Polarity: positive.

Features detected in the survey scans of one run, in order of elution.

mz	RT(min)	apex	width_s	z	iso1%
718.155	3.30	1.4e4	2	2	45
718.401	3.30	1.3e4	3	-	-
950.920	3.30	5.2e3	2	2	80
491.305	3.31	1.3e4	3	2	56
774.349	3.31	1.2e4	3	1	39
973.480	3.31	7.3e3	3	2	114
796.332	3.31	6.9e3	2	-	-
353.625	3.31	5.6e3	2	-	-
689.341	3.31	5.5e3	3	-	-
315.078	3.31	5.3e3	3	-	-
669.287	3.31	5.2e3	2	1	54
649.324	3.31	2.6e4	3	3	99
692.872	3.31	7.8e3	3	2	83
503.906	3.31	7.4e3	3	3	83
425.626	3.31	7.3e3	2	2	40
812.298	3.31	6.4e3	2	-	-
643.257	3.31	6.4e3	3	1	37
755.358	3.31	6.2e3	2	2	77
378.181	3.31	5.6e3	3	2	53
496.734	3.31	5.4e3	3	2	55
661.977	3.31	5.0e3	3	3	104
692.005	3.32	1.2e4	2	3	119
588.323	3.32	6.6e3	2	-	-
630.340	3.32	5.4e3	2	-	-
857.465	3.32	5.3e3	3	-	-
452.704	3.32	1.2e4	2	2	59
811.450	3.32	1.2e4	3	1	42
452.955	3.32	1.1e4	3	2	32
603.270	3.32	9.7e3	3	3	128
425.205	3.32	6.1e3	3	-	-
804.410	3.32	6.0e3	3	-	-
912.949	3.33	2.0e4	2	2	96
548.273	3.33	7.2e3	2	-	-
987.726	3.33	1.8e4	3	1	12
987.476	3.33	1.6e4	3	2	89
713.450	3.33	1.4e4	3	-	-
651.133	3.33	1.2e4	3	-	-
621.620	3.33	1.0e4	2	3	99
735.435	3.33	9.9e3	2	-	-
988.228	3.33	8.7e3	3	-	-
579.756	3.33	8.0e3	3	-	-
987.223	3.33	7.3e3	3	-	-
560.784	3.33	7.0e3	3	-	-
503.255	3.33	5.8e3	3	2	57
466.467	3.33	5.7e3	3	2	66
830.507	3.33	5.4e3	2	-	-
905.918	3.33	5.3e3	4	-	-
451.783	3.34	7.0e3	3	2	67
466.717	3.34	6.4e3	2	-	-
823.410	3.34	6.0e3	3	-	-
484.282	3.34	5.7e3	2	2	41
705.224	3.34	2.6e4	5	-	-
705.391	3.34	1.6e4	5	-	-
472.277	3.34	1.1e4	3	2	47
715.849	3.34	5.4e3	2	-	-
705.143	3.35	2.7e4	5	-	-
705.309	3.35	2.6e4	5	-	-
858.610	3.35	1.2e4	3	-	-
858.411	3.35	1.2e4	3	-	-
858.209	3.35	1.2e4	2	-	-
858.809	3.35	9.3e3	3	-	-
562.327	3.35	7.5e3	3	-	-
627.314	3.35	5.7e3	3	-	-
766.856	3.35	5.5e3	4	-	-
240.150	3.35	1.3e4	3	-	-
895.622	3.35	1.2e4	2	-	-
715.510	3.35	1.1e4	3	-	-
895.822	3.35	9.6e3	3	-	-
715.344	3.35	8.9e3	2	3	124
746.357	3.35	8.2e3	2	3	104
896.023	3.35	7.0e3	3	-	-
859.010	3.35	5.6e3	2	-	-
898.489	3.35	5.4e3	3	1	48
846.066	3.36	2.7e4	5	-	-
939.849	3.36	1.5e4	5	3	89
939.737	3.36	1.2e4	6	3	116
895.425	3.36	9.5e3	3	-	-
746.522	3.36	9.3e3	2	3	71
681.136	3.36	8.3e3	3	-	-
746.850	3.36	5.9e3	3	-	-
907.501	3.36	5.3e3	2	3	112
846.270	3.36	1.9e4	4	-	-
939.960	3.36	1.6e4	5	-	-
678.850	3.36	1.5e4	3	2	87
680.881	3.36	1.1e4	3	-	-
940.294	3.36	9.4e3	5	-	-
690.622	3.36	8.1e3	2	3	73
690.368	3.36	4.7e3	2	-	-
657.385	3.37	1.2e4	2	1	40
703.266	3.37	5.4e3	3	3	106
348.168	3.37	4.9e3	2	-	-
641.250	3.37	1.2e4	3	3	100
961.365	3.37	6.1e3	2	2	87
704.008	3.37	5.9e3	2	3	69
628.601	3.37	5.2e3	3	3	98
594.548	3.38	5.4e3	3	2	43
594.297	3.38	5.1e3	4	2	79
696.676	3.39	9.9e3	3	3	102
726.662	3.39	7.5e3	2	2	123
723.875	3.39	4.9e3	3	2	84
